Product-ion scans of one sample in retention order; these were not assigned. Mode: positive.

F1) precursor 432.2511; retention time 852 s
m/z	rel_int
175.015	2086
231.077	761
275.068	1487
331.130	10000
387.193	487

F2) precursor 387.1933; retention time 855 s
m/z	rel_int
83.049	903
101.060	428
175.015	10000
227.047	856
231.078	1279
275.068	2698
331.131	4329

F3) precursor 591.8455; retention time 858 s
m/z	rel_int
293.186	472
302.186	884
376.259	9883
377.262	1097
432.179	10000
433.183	1425
450.190	2207

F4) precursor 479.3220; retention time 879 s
m/z	rel_int
228.208	500
279.219	559
435.180	10000
436.184	1431

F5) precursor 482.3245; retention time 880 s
m/z	rel_int
184.073	10000

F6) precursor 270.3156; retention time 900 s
m/z	rel_int
115.052	442
236.052	397
270.315	10000

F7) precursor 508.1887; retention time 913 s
m/z	rel_int
86.096	479
184.073	10000
223.063	1287
225.043	471
299.062	2184

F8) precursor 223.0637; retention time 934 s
m/z	rel_int
102.111	4253
107.606	4124
148.507	6401
148.518	8687
173.513	10000
191.062	4536
197.411	5142
209.011	6929

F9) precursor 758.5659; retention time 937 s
m/z	rel_int
137.851	519
170.159	532
184.073	10000
269.752	513
302.270	512
319.859	507
419.421	500
432.749	601
657.592	574
668.619	523

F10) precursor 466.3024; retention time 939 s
m/z	rel_int
112.461	703
173.505	5972
189.681	534
192.585	551
248.346	537
253.129	651
291.194	10000
375.251	2172

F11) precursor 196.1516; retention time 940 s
m/z	rel_int
81.000	1832
81.069	1642
91.057	10000
93.036	997
95.015	1096
96.995	696
107.052	848

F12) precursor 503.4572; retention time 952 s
m/z	rel_int
123.116	2927
364.321	2235
430.368	10000
503.458	1924

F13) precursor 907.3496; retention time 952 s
m/z	rel_int
95.056	315
107.076	331
249.770	350
495.434	364
515.200	1021
667.038	495
697.478	426
907.354	10000

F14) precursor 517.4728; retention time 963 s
m/z	rel_int
123.116	6104
378.335	1827
444.383	10000
517.472	4041

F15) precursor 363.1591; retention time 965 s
m/z	rel_int
198.133	457
258.824	481
307.095	771
363.159	10000

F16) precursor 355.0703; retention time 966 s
m/z	rel_int
91.057	4856
109.101	427
268.978	2289
285.009	10000
303.020	1006
308.902	544

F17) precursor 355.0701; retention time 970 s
m/z	rel_int
91.057	5479
268.978	2262
285.009	10000
303.020	966
308.899	637

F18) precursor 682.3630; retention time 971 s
m/z	rel_int
239.047	462
337.024	2622
393.086	2913
469.117	1304
525.179	5596
562.815	427
581.242	10000
637.302	817

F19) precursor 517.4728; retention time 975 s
m/z	rel_int
123.116	5483
378.336	1968
444.383	10000
517.473	3687

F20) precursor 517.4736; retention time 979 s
m/z	rel_int
123.116	5059
317.714	430
321.307	412
378.336	2079
444.384	10000
517.472	3018

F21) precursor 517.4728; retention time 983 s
m/z	rel_int
123.116	4097
378.336	2971
444.384	10000
517.473	3308

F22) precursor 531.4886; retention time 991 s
m/z	rel_int
123.116	3391
392.353	2861
430.404	527
458.399	10000
531.487	3938

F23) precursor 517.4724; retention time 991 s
m/z	rel_int
123.116	4028
378.336	2749
444.383	10000
517.472	3069

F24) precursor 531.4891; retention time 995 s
m/z	rel_int
123.116	4502
129.989	582
179.153	507
321.777	597
392.352	2573
458.399	10000
520.290	605
531.488	4143

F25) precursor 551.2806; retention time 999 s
m/z	rel_int
160.982	1808
299.154	463
301.211	2556
491.258	970
533.269	1791
551.281	10000

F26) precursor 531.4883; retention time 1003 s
m/z	rel_int
123.116	3015
392.352	2695
458.399	10000
458.473	415
531.487	3765

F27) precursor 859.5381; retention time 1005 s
m/z	rel_int
441.296	1423
461.144	189
494.276	183
773.433	241
859.538	10000

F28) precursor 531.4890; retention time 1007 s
m/z	rel_int
112.935	524
123.116	2844
176.880	458
244.923	463
390.336	479
392.353	2876
456.201	488
456.982	529
458.400	10000
531.487	4128

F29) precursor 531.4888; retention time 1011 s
m/z	rel_int
123.116	3079
392.352	3040
458.399	10000
531.488	3835

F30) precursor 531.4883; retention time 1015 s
m/z	rel_int
123.116	3062
392.352	2494
430.400	448
458.399	10000
531.488	3650

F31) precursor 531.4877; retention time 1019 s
m/z	rel_int
83.920	530
123.116	2632
191.955	538
392.353	2893
458.399	10000
480.861	561
501.403	596
531.488	5581

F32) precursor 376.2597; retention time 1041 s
m/z	rel_int
124.025	470
209.129	1593
218.130	678
275.176	780
278.283	555
292.204	2451
293.188	2028
302.187	4529
358.250	677
376.261	10000

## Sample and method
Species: Sorghum bicolor
MS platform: Orbitrap Fusion
Material: root
Strain: accession PI56
Method: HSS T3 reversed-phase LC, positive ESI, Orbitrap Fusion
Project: Sorghum Root Metabolomics
Keywords: Sorghum, root, plant
MassIVE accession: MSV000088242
